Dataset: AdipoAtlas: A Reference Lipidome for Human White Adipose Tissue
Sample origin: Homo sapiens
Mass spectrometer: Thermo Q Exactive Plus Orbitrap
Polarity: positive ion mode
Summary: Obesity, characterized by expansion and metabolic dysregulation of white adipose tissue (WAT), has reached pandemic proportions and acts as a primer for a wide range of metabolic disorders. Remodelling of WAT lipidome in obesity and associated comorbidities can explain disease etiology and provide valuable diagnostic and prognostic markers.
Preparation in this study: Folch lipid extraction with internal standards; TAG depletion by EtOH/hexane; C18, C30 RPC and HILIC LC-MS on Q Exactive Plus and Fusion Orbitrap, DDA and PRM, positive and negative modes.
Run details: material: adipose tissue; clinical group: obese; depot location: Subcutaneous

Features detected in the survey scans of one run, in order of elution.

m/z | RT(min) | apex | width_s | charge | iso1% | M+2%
335.725 | 3.01 | 5.8e5 | 3 | - | - | -
231.021 | 3.01 | 5.1e5 | 6 | - | - | -
400.358 | 3.01 | 4.6e5 | 12 | - | - | -
212.074 | 3.02 | 2.9e6 | 18 | - | - | -
165.077 | 3.02 | 2.6e6 | 3 | - | - | -
175.098 | 3.02 | 1.9e6 | 3 | - | - | -
167.093 | 3.02 | 1.4e6 | 17 | - | - | -
173.082 | 3.02 | 9.9e5 | 3 | - | - | -
177.077 | 3.02 | 8.2e5 | 3 | - | - | -
216.125 | 3.02 | 7.9e5 | 5 | - | - | -
153.077 | 3.02 | 6.5e5 | 18 | - | - | -
206.104 | 3.02 | 6.3e5 | 5 | - | - | -
159.067 | 3.02 | 6.2e5 | 3 | - | - | -
160.075 | 3.02 | 4.9e5 | 3 | - | - | -
657.367 | 3.03 | 1.4e6 | 2 | 1 | 27 | -
741.388 | 3.03 | 1.1e6 | 6 | 1 | 42 | -
697.362 | 3.03 | 7.8e5 | 5 | 1 | 33 | -
154.985 | 3.03 | 7.4e5 | 3 | - | - | -
405.196 | 3.03 | 6.7e5 | 3 | - | - | -
613.341 | 3.03 | 6.1e5 | 3 | - | - | -
673.341 | 3.03 | 5.3e5 | 3 | - | - | -
652.412 | 3.04 | 1.8e6 | 5 | 1 | 33 | -
736.433 | 3.04 | 1.1e6 | 5 | 1 | 39 | -
608.386 | 3.04 | 1.1e6 | 5 | - | - | -
692.407 | 3.04 | 7.4e5 | 5 | 1 | 37 | -
326.710 | 3.05 | 7.8e5 | 5 | - | - | -
362.759 | 3.05 | 5.9e5 | 3 | 2 | 33 | -
175.985 | 3.08 | 2.9e6 | 4 | - | - | -
335.223 | 3.08 | 1.6e6 | 5 | - | - | -
355.220 | 3.08 | 1.2e6 | 9 | - | - | -
161.968 | 3.08 | 5.4e5 | 5 | - | - | -
208.005 | 3.08 | 4.9e5 | 4 | - | - | -
383.214 | 3.08 | 4.5e5 | 4 | - | - | -
608.386 | 3.11 | 1.9e6 | 2 | 1 | 25 | -
652.412 | 3.11 | 1.4e6 | 2 | 1 | 30 | -
550.629 | 3.11 | 1.2e6 | 2 | 1 | 45 | -
405.196 | 3.11 | 1.1e6 | 2 | - | - | -
736.433 | 3.11 | 1.0e6 | 2 | - | - | -
188.093 | 3.11 | 8.2e5 | 3 | - | - | -
452.519 | 3.11 | 7.7e5 | 2 | - | - | -
692.406 | 3.11 | 7.3e5 | 2 | - | - | -
323.181 | 3.11 | 5.7e5 | 4 | - | - | -
156.077 | 3.12 | 9.9e5 | 3 | 1 | 5 | -
223.064 | 3.12 | 5.4e5 | 10 | - | - | -
288.290 | 3.17 | 1.9e6 | 5 | 1 | 18 | -
608.386 | 3.17 | 1.5e6 | 3 | 1 | 26 | -
652.412 | 3.17 | 1.5e6 | 3 | 1 | 31 | -
522.598 | 3.17 | 1.3e6 | 2 | 1 | 36 | -
405.196 | 3.17 | 1.2e6 | 3 | 1 | 14 | -
657.367 | 3.17 | 1.2e6 | 2 | - | - | -
550.629 | 3.17 | 1.1e6 | 3 | 1 | 34 | -
741.388 | 3.17 | 1.1e6 | 2 | 1 | 39 | -
736.433 | 3.17 | 9.1e5 | 3 | 1 | 35 | -
613.341 | 3.17 | 7.4e5 | 2 | - | - | -
154.985 | 3.17 | 6.8e5 | 3 | - | - | -
441.333 | 3.17 | 5.8e5 | 3 | 1 | 28 | -
268.999 | 3.17 | 5.1e5 | 3 | - | - | -
609.401 | 3.17 | 4.9e5 | 5 | 2 | 67 | -
400.358 | 3.17 | 4.6e5 | 5 | - | - | -
186.996 | 3.18 | 9.2e5 | 3 | - | - | -
164.921 | 3.18 | 7.1e5 | 2 | - | - | -
494.566 | 3.18 | 5.0e5 | 3 | 1 | 36 | -
475.326 | 3.18 | 4.9e5 | 3 | - | - | -
673.341 | 3.18 | 4.7e5 | 2 | - | - | -
165.114 | 3.19 | 2.8e6 | 4 | - | - | -
165.077 | 3.19 | 2.2e6 | 3 | - | - | -
175.098 | 3.19 | 1.7e6 | 4 | - | - | -
194.140 | 3.19 | 9.2e5 | 4 | - | - | -
200.093 | 3.19 | 7.8e5 | 7 | - | - | -
188.093 | 3.19 | 7.8e5 | 4 | - | - | -
155.129 | 3.19 | 7.5e5 | 4 | - | - | -
197.001 | 3.19 | 4.6e5 | 2 | - | - | -
159.067 | 3.19 | 4.6e5 | 7 | - | - | -
221.170 | 3.19 | 2.3e6 | 7 | 2 | 26 | -
302.196 | 3.24 | 2.2e6 | 4 | 1 | 15 | -
288.290 | 3.24 | 1.2e6 | 6 | 1 | 21 | -
290.248 | 3.24 | 7.0e5 | 4 | 1 | 21 | -
631.414 | 3.24 | 6.5e5 | 6 | - | - | -
244.264 | 3.24 | 6.5e5 | 4 | - | - | -
264.196 | 3.24 | 5.9e5 | 4 | 1 | 18 | -
400.358 | 3.24 | 5.9e5 | 4 | 1 | 29 | -
441.333 | 3.24 | 5.6e5 | 3 | - | - | -
494.566 | 3.24 | 4.7e5 | 3 | - | - | -
377.735 | 3.25 | 1.2e6 | 6 | - | - | -
383.214 | 3.25 | 7.4e5 | 6 | - | - | -
757.362 | 3.25 | 4.9e5 | 4 | - | - | -
220.156 | 3.25 | 4.8e5 | 13 | - | - | -
335.725 | 3.25 | 4.5e5 | 5 | 2 | 26 | -
165.114 | 3.26 | 3.5e6 | 5 | - | - | -
475.326 | 3.26 | 2.2e6 | 3 | 1 | 21 | -
192.125 | 3.26 | 2.2e6 | 25 | - | - | -
652.412 | 3.26 | 2.1e6 | 4 | 1 | 31 | -
405.196 | 3.26 | 1.7e6 | 4 | - | - | -
183.062 | 3.26 | 1.4e6 | 6 | 1 | 7 | -
741.388 | 3.26 | 1.4e6 | 4 | 1 | 35 | -
736.433 | 3.26 | 1.4e6 | 4 | 1 | 35 | -
167.093 | 3.26 | 1.3e6 | 11 | - | - | -
657.367 | 3.26 | 1.2e6 | 4 | 1 | 33 | -
152.118 | 3.26 | 8.6e5 | 6 | - | - | -
368.425 | 3.26 | 8.4e5 | 4 | - | - | -
